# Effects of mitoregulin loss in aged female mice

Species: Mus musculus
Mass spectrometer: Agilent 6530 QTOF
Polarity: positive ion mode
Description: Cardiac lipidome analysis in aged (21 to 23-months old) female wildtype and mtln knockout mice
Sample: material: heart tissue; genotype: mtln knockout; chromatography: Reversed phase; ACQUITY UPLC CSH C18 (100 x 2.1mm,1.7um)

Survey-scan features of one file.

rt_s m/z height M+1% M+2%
575 667.530 2.1e5 42 10
575 683.503 4.4e4 41 18
575 769.587 3.4e4 50 42
583 616.565 3.4e4 43 -
583 594.583 3.1e4 41 10
584 1059.649 1.8e5 71 25
585 643.529 3.8e4 41 10
585 638.573 3.6e4 40 10
586 570.444 6.9e4 36 8
590 642.580 3.2e4 - -
590 620.598 2.7e4 47 10
590 801.686 3.0e5 49 12
590 823.667 5.7e4 50 14
600 596.598 3.9e4 40 10
600 618.580 3.9e4 42 -
600 593.599 7.8e4 39 9
600 694.719 6.2e4 49 12
600 680.704 6.1e4 47 12
615 815.703 3.1e5 50 13
615 837.684 6.8e4 51 14
622 118.086 2.7e4 - -
626 647.462 2.1e7 52 13
629 744.594 5.0e4 53 15
632 622.615 9.6e4 41 9
632 709.719 2.6e4 50 13
634 644.596 4.8e4 43 10
636 809.486 8.6e4 55 19
657 658.612 3.3e4 43 11
664 814.674 3.5e6 61 20
665 819.627 7.4e4 54 17
665 835.601 6.0e4 56 23
680 672.627 4.0e4 46 11
680 650.645 3.1e4 47 11
681 103.131 1.6e5 - -
683 116.144 5.0e5 - -
698 1563.008 9.0e4 104 51
699 840.686 3.8e4 57 20
699 868.718 2.7e4 67 23
700 812.659 7.1e6 61 19
700 795.632 5.5e5 59 17
